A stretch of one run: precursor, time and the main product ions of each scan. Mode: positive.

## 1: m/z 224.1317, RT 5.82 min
Peak m/z | rel. int.
----- | -----
58.0662 | 158
60.0818 | 105
72.9382 | 27
77.0395 | 76
79.0554 | 270
91.0555 | 244
93.0713 | 740
95.0503 | 51
98.1066 | 22
113.9653 | 106
114.9498 | 29
119.0509 | 67
121.0666 | 211
137.9663 | 29
141.9606 | 59
155.9771 | 29
156.9850 | 26
159.9707 | 27
165.0572 | 377
193.1869 | 23
200.9761 | 54
224.1313 | 999

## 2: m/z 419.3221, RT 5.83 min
Peak m/z | rel. int.
----- | -----
57.0710 | 586
59.9711 | 38
69.0707 | 49
71.0866 | 999
71.8959 | 43
85.1024 | 705
119.0509 | 53
127.1504 | 67
130.0518 | 57
130.9901 | 46
149.0256 | 778
182.0590 | 51
312.7315 | 54

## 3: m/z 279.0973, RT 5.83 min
Peak m/z | rel. int.
----- | -----
57.0709 | 63
64.0168 | 25
66.9417 | 24
91.0559 | 26
108.0460 | 31
121.0299 | 32
124.0889 | 36
149.0256 | 999
173.0537 | 44
201.0495 | 85
219.0612 | 136
219.0786 | 25
266.1734 | 25
279.0973 | 485

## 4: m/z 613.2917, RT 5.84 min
Peak m/z | rel. int.
----- | -----
55.0554 | 72
79.0555 | 95
81.0712 | 106
89.0335 | 57
93.0712 | 113
95.0867 | 77
105.0713 | 122
107.0868 | 123
108.0129 | 153
119.0877 | 70
126.0238 | 999
131.0878 | 58
133.1033 | 71
143.0880 | 60
145.1032 | 139
147.1188 | 102
157.1038 | 95
159.1190 | 99
199.1503 | 91
209.1355 | 186
227.1481 | 72
319.2455 | 53
337.2577 | 151
411.9708 | 56
445.3734 | 58
462.2748 | 379
480.2851 | 165
520.7200 | 61

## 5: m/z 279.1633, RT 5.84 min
Peak m/z | rel. int.
----- | -----
57.0711 | 69
108.0459 | 45
121.0298 | 48
124.0891 | 44
145.1047 | 29
149.0256 | 999
170.8589 | 28
173.0533 | 28
201.0494 | 110
219.0601 | 156

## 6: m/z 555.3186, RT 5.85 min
Peak m/z | rel. int.
----- | -----
55.0553 | 26
57.0346 | 44
58.0662 | 30
59.0740 | 30
60.0819 | 145
67.0552 | 67
69.0709 | 24
76.0225 | 33
79.0553 | 84
81.0711 | 60
84.0456 | 21
84.0821 | 107
85.0296 | 999
91.0555 | 142
93.0711 | 54
95.0869 | 49
105.0714 | 102
119.0873 | 59
122.0288 | 38
130.0883 | 58
133.1032 | 31
144.1036 | 58
555.3185 | 85

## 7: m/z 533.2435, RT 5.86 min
Peak m/z | rel. int.
----- | -----
55.0043 | 22
55.0553 | 26
56.0505 | 97
67.0554 | 43
69.0711 | 27
79.0554 | 57
81.0712 | 36
84.0456 | 575
88.0407 | 265
91.0558 | 57
93.0713 | 26
95.0870 | 49
105.0717 | 61
107.0870 | 25
109.1027 | 25
119.0872 | 81
126.0237 | 99
130.0518 | 999
133.1029 | 32
139.0596 | 24
162.0250 | 40
189.1661 | 30
214.0351 | 23

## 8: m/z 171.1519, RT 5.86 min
Peak m/z | rel. int.
----- | -----
55.0553 | 233
72.0455 | 999
75.9605 | 34
83.0867 | 234
89.0722 | 820
98.8845 | 31
100.1138 | 70
112.9910 | 32
118.8481 | 35
159.1508 | 33
171.1515 | 684

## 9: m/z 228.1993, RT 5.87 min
Peak m/z | rel. int.
----- | -----
55.0553 | 374
57.0709 | 73
67.0553 | 574
69.0708 | 220
71.0503 | 60
79.0553 | 71
81.0710 | 532
83.0867 | 372
85.0662 | 60
91.0553 | 114
93.0712 | 154
95.0869 | 999
97.0661 | 89
97.1025 | 216
105.0714 | 85
107.0871 | 76
109.1028 | 492
111.0821 | 103
118.9692 | 95
119.0874 | 202
121.1030 | 66
133.1032 | 211
147.1190 | 111
151.1501 | 82
175.1507 | 537
193.1615 | 221
211.1720 | 66
228.1991 | 99

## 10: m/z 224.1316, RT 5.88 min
Peak m/z | rel. int.
----- | -----
53.0395 | 23
58.0662 | 162
60.0818 | 98
77.0395 | 70
79.0553 | 282
91.0555 | 265
93.0712 | 845
95.0504 | 68
96.9386 | 26
97.9699 | 28
113.9653 | 102
119.0508 | 118
121.0666 | 252
137.9660 | 31
141.9611 | 48
155.9766 | 61
156.9855 | 29
165.0570 | 327
177.9574 | 24
200.9745 | 58
202.0344 | 22
224.1312 | 999

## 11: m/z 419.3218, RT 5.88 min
Peak m/z | rel. int.
----- | -----
57.0709 | 539
71.0457 | 35
71.0866 | 999
85.1024 | 486
121.0306 | 52
149.0255 | 797
230.8877 | 46
263.8427 | 48

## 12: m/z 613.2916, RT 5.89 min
Peak m/z | rel. int.
----- | -----
79.0554 | 74
81.0709 | 179
93.0711 | 157
95.0866 | 71
105.0714 | 211
107.0869 | 122
108.0126 | 100
117.0713 | 60
119.0871 | 90
126.0239 | 999
131.0872 | 112
133.1026 | 52
145.1034 | 149
157.1040 | 106
159.1189 | 105
183.1187 | 80
185.1344 | 58
209.1357 | 169
211.1515 | 58
213.1669 | 67
317.9302 | 58
319.2447 | 81
337.2570 | 155
462.2732 | 449
480.2820 | 236
498.2930 | 110
539.1111 | 60
567.1684 | 62

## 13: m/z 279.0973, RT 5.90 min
Peak m/z | rel. int.
----- | -----
56.0454 | 33
57.0709 | 36
78.9457 | 32
89.9592 | 29
108.0458 | 40
124.0879 | 48
149.0255 | 999
173.0535 | 47
201.0492 | 257
204.0460 | 44
219.0600 | 178
279.0970 | 789

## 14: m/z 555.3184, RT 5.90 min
Peak m/z | rel. int.
----- | -----
60.0818 | 152
67.0552 | 79
79.0552 | 76
79.9344 | 52
81.0712 | 77
84.0820 | 139
85.0296 | 999
91.0556 | 178
93.0711 | 59
95.0871 | 55
105.0711 | 80
117.0260 | 54
119.0873 | 67
122.0292 | 69
170.8639 | 51
182.1430 | 58
286.8026 | 64
487.1497 | 65
555.3166 | 116

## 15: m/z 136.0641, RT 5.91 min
Peak m/z | rel. int.
----- | -----
91.0556 | 123
109.0642 | 18
118.0667 | 149
119.0368 | 42
120.8670 | 20
124.8744 | 21
136.0638 | 999

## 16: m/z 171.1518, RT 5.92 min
Peak m/z | rel. int.
----- | -----
55.0554 | 182
72.0454 | 999
83.0868 | 222
89.0722 | 747
100.1136 | 89
103.0814 | 35
171.1516 | 721

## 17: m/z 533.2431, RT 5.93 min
Peak m/z | rel. int.
----- | -----
55.0550 | 35
56.0505 | 112
79.0553 | 49
81.0709 | 48
84.0456 | 517
88.0406 | 236
91.0555 | 101
93.0714 | 59
105.0714 | 87
112.1385 | 32
119.0871 | 103
126.0239 | 141
129.9369 | 34
130.0518 | 999
133.1021 | 41
162.0244 | 52
370.0781 | 36
445.9949 | 38
457.2061 | 37
462.2784 | 50
519.3632 | 52

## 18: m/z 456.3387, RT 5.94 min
Peak m/z | rel. int.
----- | -----
55.0553 | 48
57.0344 | 36
60.0819 | 178
67.0552 | 93
69.0710 | 53
79.0553 | 95
81.0712 | 105
83.0869 | 38
85.0296 | 999
91.0556 | 55
93.0711 | 112
95.0867 | 52
99.8776 | 22
105.0713 | 35
107.0874 | 51
121.1028 | 84
133.1034 | 30
135.1182 | 44
144.1042 | 34
151.1151 | 23
158.0072 | 21
175.1511 | 24
234.7442 | 24
277.2196 | 46
379.2547 | 31
439.8298 | 22
456.3385 | 332

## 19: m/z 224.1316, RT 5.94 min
Peak m/z | rel. int.
----- | -----
53.0396 | 24
58.0662 | 176
60.0818 | 101
77.0396 | 86
79.0553 | 280
91.0556 | 328
93.0712 | 927
95.0504 | 78
97.9701 | 37
102.1255 | 22
103.0557 | 42
113.9655 | 155
119.0511 | 86
121.0667 | 231
137.9662 | 34
141.9606 | 83
155.9772 | 28
165.0569 | 394
200.9752 | 58
224.1312 | 999

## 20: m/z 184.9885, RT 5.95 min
Peak m/z | rel. int.
----- | -----
57.9359 | 83
58.9437 | 111
74.9386 | 125
84.9469 | 63
98.9628 | 299
99.9702 | 63
114.9581 | 709
115.9658 | 315
116.9737 | 999
117.9814 | 709
125.1629 | 49
126.9692 | 72
132.9684 | 101
139.9899 | 91
143.9608 | 125
161.9724 | 97

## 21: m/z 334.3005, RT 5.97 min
Peak m/z | rel. int.
----- | -----
57.0711 | 61
71.0536 | 46
88.0770 | 302
104.0722 | 49
113.0613 | 80
147.1736 | 53
242.2507 | 191
298.3412 | 56
322.9576 | 63
334.3000 | 999

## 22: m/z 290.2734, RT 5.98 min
Peak m/z | rel. int.
----- | -----
55.0556 | 7
56.0506 | 114
57.0685 | 10
57.0710 | 80
58.0662 | 67
60.0454 | 13
68.0507 | 10
71.0866 | 30
74.0611 | 88
85.1023 | 8
86.0614 | 15
88.0770 | 257
118.0882 | 52
122.0832 | 31
176.8261 | 6
234.9969 | 7
238.1674 | 7
242.2512 | 288
272.2618 | 17
290.2732 | 999

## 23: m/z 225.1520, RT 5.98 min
Peak m/z | rel. int.
----- | -----
60.0822 | 31
81.0472 | 36
81.0711 | 75
92.0588 | 69
93.0713 | 103
94.0746 | 119
112.1461 | 37
116.9738 | 44
138.8624 | 33
166.0610 | 62
225.1523 | 999

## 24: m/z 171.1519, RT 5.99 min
Peak m/z | rel. int.
----- | -----
55.0553 | 186
55.0576 | 27
72.0455 | 999
72.0819 | 34
72.9132 | 37
72.9173 | 35
74.0248 | 35
83.0868 | 238
89.0723 | 703
100.1134 | 65
108.0161 | 32
113.1084 | 47
158.8716 | 35
171.1517 | 599

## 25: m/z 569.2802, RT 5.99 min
Peak m/z | rel. int.
----- | -----
55.0554 | 32
67.0553 | 119
70.0298 | 144
74.0071 | 44
79.0554 | 150
81.0711 | 87
85.0117 | 55
88.0406 | 999
91.0556 | 194
93.0713 | 113
95.0870 | 53
97.0120 | 32
102.9685 | 45
105.0715 | 122
107.0871 | 36
117.0716 | 97
119.0872 | 58
120.0133 | 58
122.0286 | 23
128.0637 | 25
129.0719 | 73
131.0873 | 75
133.1032 | 34
143.0874 | 38
145.1030 | 34
155.0879 | 23
157.1037 | 34
171.1194 | 25

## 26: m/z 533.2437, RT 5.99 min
Peak m/z | rel. int.
----- | -----
56.0505 | 145
67.0553 | 76
77.0216 | 45
79.0553 | 103
81.0710 | 71
84.0456 | 611
88.0407 | 271
91.0555 | 85
91.8946 | 50
92.9521 | 50
93.0713 | 50
95.0871 | 62
102.0533 | 59
105.0717 | 109
119.0875 | 95
126.0238 | 86
130.0519 | 999
292.7031 | 53

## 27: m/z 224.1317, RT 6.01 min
Peak m/z | rel. int.
----- | -----
53.0396 | 28
58.0662 | 178
60.0819 | 114
72.9382 | 32
77.0396 | 77
79.0554 | 301
91.0556 | 242
93.0713 | 828
95.0504 | 61
97.9701 | 44
103.0555 | 37
113.9653 | 97
119.0514 | 64
121.0668 | 205
137.9665 | 35
141.9608 | 90
155.9764 | 71
159.9713 | 24
165.0571 | 350
200.9754 | 65
224.1313 | 999

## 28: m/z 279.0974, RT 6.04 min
Peak m/z | rel. int.
----- | -----
55.9656 | 22
57.0709 | 56
106.9782 | 29
124.0895 | 51
149.0256 | 999
156.0139 | 47
180.7780 | 31
201.0494 | 161
204.0461 | 48
219.0597 | 124
279.0971 | 714

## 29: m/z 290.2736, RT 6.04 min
Peak m/z | rel. int.
----- | -----
56.0505 | 109
56.9570 | 22
57.0710 | 91
58.0663 | 60
71.0866 | 46
74.0611 | 107
88.0769 | 300
118.0878 | 90
242.2509 | 253
290.2731 | 999

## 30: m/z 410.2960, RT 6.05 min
Peak m/z | rel. int.
----- | -----
55.0552 | 90
57.0709 | 55
60.0819 | 303
67.0553 | 999
69.0710 | 129
71.0865 | 140
79.0554 | 210
81.0711 | 312
85.0297 | 305
91.0556 | 563
93.0713 | 292
95.0504 | 36
95.0868 | 197
99.0817 | 53
105.0714 | 144
106.9323 | 32
107.0869 | 158
109.1029 | 307
117.0718 | 39
119.0873 | 318
120.0755 | 32
121.1033 | 76
133.1029 | 197
144.1042 | 107
189.1662 | 181
389.7487 | 41
406.2202 | 33
410.2958 | 922

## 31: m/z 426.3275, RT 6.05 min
Peak m/z | rel. int.
----- | -----
55.0553 | 125
67.0554 | 109
79.0553 | 119
81.0710 | 195
91.0557 | 80
93.0712 | 192
95.0868 | 178
105.0716 | 244
107.0871 | 216
109.1029 | 104
119.0874 | 223
121.1026 | 67
131.0872 | 131
133.1033 | 126
135.1186 | 85
145.1032 | 166
147.1188 | 196
157.1035 | 91
159.1194 | 226
185.1351 | 97
213.1663 | 133
227.1465 | 84
227.1831 | 85
239.1822 | 68
337.2552 | 71
355.2676 | 999
373.2794 | 508
373.3220 | 87

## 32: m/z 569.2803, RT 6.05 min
Peak m/z | rel. int.
----- | -----
55.0552 | 40
67.0554 | 125
70.0298 | 135
79.0554 | 171
81.0710 | 108
88.0405 | 999
91.0556 | 235
93.0713 | 94
97.0113 | 46
102.9679 | 67
105.0714 | 171
112.9949 | 44
117.0714 | 85
119.0873 | 58
120.0133 | 73
122.0285 | 42
131.0874 | 75
196.1624 | 50
506.7433 | 46
543.1783 | 48
545.4831 | 49
549.5428 | 47

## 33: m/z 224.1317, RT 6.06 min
Peak m/z | rel. int.
----- | -----
51.9481 | 17
56.9432 | 17
58.0663 | 155
60.0819 | 119
73.0664 | 18
77.0396 | 79
79.0554 | 186
85.0397 | 22
91.0556 | 244
91.1202 | 18
93.0713 | 730
95.0504 | 62
97.9701 | 53
103.0554 | 23
113.9652 | 55
114.9500 | 25
119.0509 | 83
121.0665 | 165
137.9659 | 26
141.9605 | 64
152.0409 | 19
155.9769 | 43
159.9717 | 33
165.0572 | 335
177.9601 | 23
200.9749 | 23
224.1313 | 999

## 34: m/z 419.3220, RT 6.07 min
Peak m/z | rel. int.
----- | -----
56.8947 | 30
57.0709 | 476
69.9210 | 36
71.0866 | 999
81.9656 | 35
85.1024 | 539
89.9111 | 40
121.0297 | 44
136.8243 | 42
149.0255 | 747
276.7277 | 45
368.3037 | 44

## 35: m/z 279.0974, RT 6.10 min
Peak m/z | rel. int.
----- | -----
57.0709 | 74
67.0552 | 35
80.1113 | 30
95.0875 | 34
117.0709 | 33
121.0302 | 50
124.0891 | 76
149.0256 | 999
166.0033 | 31
173.0542 | 43
201.0497 | 139
204.0454 | 39
217.8443 | 34
218.1772 | 32
219.0601 | 142
235.0935 | 35
279.0971 | 711

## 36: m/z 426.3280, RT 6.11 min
Peak m/z | rel. int.
----- | -----
55.0553 | 96
67.0554 | 76
79.0551 | 66
81.0711 | 177
91.0554 | 99
95.0870 | 193
105.0716 | 158
107.0870 | 185
117.0716 | 65
119.0872 | 190
121.1028 | 74
131.0878 | 119
133.1032 | 110
143.0878 | 72
145.1034 | 159
147.1189 | 55
157.1028 | 66
159.1194 | 118
171.1189 | 55
173.1346 | 78
197.1367 | 76
199.1507 | 74
209.1352 | 78
213.1672 | 92
227.1817 | 80
337.2560 | 69
355.2682 | 999
373.2788 | 546

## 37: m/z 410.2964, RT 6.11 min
Peak m/z | rel. int.
----- | -----
55.0554 | 65
57.0711 | 31
60.0819 | 256
67.0553 | 734
69.0711 | 60
71.0865 | 93
79.0555 | 212
79.0594 | 41
81.0711 | 266
85.0296 | 274
91.0555 | 408
93.0711 | 208
95.0868 | 183
105.0714 | 185
107.0871 | 79
109.1026 | 239
117.0719 | 38
119.0870 | 209
121.1026 | 72
133.1031 | 215
144.1044 | 59
147.1194 | 37
167.0585 | 39
189.1667 | 123
410.2955 | 999

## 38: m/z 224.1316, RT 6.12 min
Peak m/z | rel. int.
----- | -----
53.0398 | 28
58.0662 | 148
60.0818 | 122
65.0006 | 23
77.0398 | 91
79.0553 | 357
91.0555 | 296
93.0713 | 765
95.0504 | 55
96.9393 | 28
97.9701 | 31
103.0556 | 23
113.9654 | 118
114.9505 | 29
119.0510 | 80
121.0668 | 217
137.9655 | 26
141.9607 | 64
155.9770 | 69
159.9715 | 41
165.0570 | 284
200.9751 | 39
224.1313 | 999

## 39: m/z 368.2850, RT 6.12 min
Peak m/z | rel. int.
----- | -----
55.0552 | 27
57.0345 | 39
60.0819 | 122
67.0553 | 63
69.0710 | 31
81.0710 | 49
85.0296 | 999
91.0556 | 25
95.0868 | 49
109.1025 | 25
189.1670 | 36
368.2845 | 280

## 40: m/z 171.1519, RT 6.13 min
Peak m/z | rel. int.
----- | -----
51.0498 | 34
52.9851 | 31
55.0552 | 187
72.0455 | 999
83.0867 | 228
89.0722 | 852
100.1135 | 96
111.9312 | 36
171.1516 | 659

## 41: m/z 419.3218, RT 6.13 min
Peak m/z | rel. int.
----- | -----
52.0756 | 33
57.0709 | 448
71.0866 | 999
76.0314 | 42
85.1024 | 563
133.9600 | 44
149.0256 | 748
337.3916 | 46
350.0226 | 46

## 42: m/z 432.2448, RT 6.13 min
Peak m/z | rel. int.
----- | -----
55.0552 | 26
69.0346 | 103
83.0501 | 30
85.0297 | 30
91.0557 | 32
93.0714 | 123
93.0763 | 23
101.9661 | 22
105.0715 | 999
111.0460 | 24
121.0666 | 282
129.0560 | 35
199.0488 | 29
229.9221 | 24

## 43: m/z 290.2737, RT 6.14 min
Peak m/z | rel. int.
----- | -----
55.9600 | 60
56.0507 | 122
57.0711 | 94
74.0613 | 60
88.0772 | 215
103.8907 | 63
122.0834 | 55
169.0883 | 59
242.2510 | 205
290.2732 | 999

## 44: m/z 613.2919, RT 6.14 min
Peak m/z | rel. int.
----- | -----
79.0554 | 64
81.0712 | 178
91.0559 | 79
93.0712 | 135
95.0870 | 110
105.0717 | 166
107.0871 | 133
108.0133 | 117
109.1025 | 86
119.0876 | 137
126.0239 | 999
129.0713 | 69
131.0879 | 73
133.1033 | 106
143.0869 | 111
145.1037 | 80
157.1034 | 131
159.1194 | 105
171.1200 | 68
183.1197 | 83
209.1360 | 136
213.1665 | 91
265.2259 | 67
337.2610 | 87
365.9445 | 67
400.3890 | 64
462.2772 | 272
480.2844 | 187

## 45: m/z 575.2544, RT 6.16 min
Peak m/z | rel. int.
----- | -----
56.0505 | 103
79.0554 | 35
81.0712 | 23
84.0456 | 594
88.0407 | 75
91.0554 | 46
93.0711 | 22
105.0714 | 41
119.0873 | 35
122.0284 | 30
130.0518 | 999
133.1029 | 23

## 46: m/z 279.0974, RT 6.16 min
Peak m/z | rel. int.
----- | -----
57.0710 | 66
73.0724 | 25
79.0556 | 25
92.0509 | 30
108.0462 | 32
109.1193 | 24
116.9136 | 27
121.0303 | 27
142.9095 | 33
149.0256 | 999
201.0493 | 120
219.0599 | 165
248.1536 | 28
267.1621 | 32
279.0974 | 605

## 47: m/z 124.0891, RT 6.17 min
Peak m/z | rel. int.
----- | -----
58.0191 | 44
78.8945 | 60
83.0618 | 346
96.0459 | 125
104.0921 | 59
107.0620 | 62
121.8571 | 53
124.0890 | 999

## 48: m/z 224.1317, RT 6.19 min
Peak m/z | rel. int.
----- | -----
53.0395 | 32
56.9432 | 22
57.8906 | 16
58.0662 | 159
60.0818 | 101
77.0398 | 93
79.0554 | 235
91.0556 | 270
93.0713 | 679
95.0506 | 74
97.9701 | 35
113.9653 | 64
119.0510 | 89
121.0665 | 160
137.9659 | 36
141.9606 | 57
155.9771 | 32
159.9715 | 23
164.2109 | 23
165.0571 | 322
200.9746 | 23
224.1313 | 999

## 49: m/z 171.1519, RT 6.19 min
Peak m/z | rel. int.
----- | -----
55.0554 | 154
69.0710 | 27
72.0455 | 999
72.0818 | 31
83.0867 | 194
89.0722 | 709
100.1138 | 34
129.0049 | 32
136.1368 | 32
166.0160 | 40
171.1517 | 688

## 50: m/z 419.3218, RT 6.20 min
Peak m/z | rel. int.
----- | -----
57.0710 | 507
71.0866 | 999
74.9630 | 32
80.9989 | 36
85.1024 | 480
149.0255 | 724

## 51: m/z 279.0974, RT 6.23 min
Peak m/z | rel. int.
----- | -----
57.0708 | 50
66.0461 | 31
85.8995 | 28
92.0509 | 37
108.0459 | 53
121.0299 | 42
124.0886 | 51
149.0256 | 999
173.0539 | 40
201.0483 | 186
205.0869 | 31
219.0596 | 175
279.0972 | 759

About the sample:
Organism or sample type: Mus musculus
Acquired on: Q Exactive
Study: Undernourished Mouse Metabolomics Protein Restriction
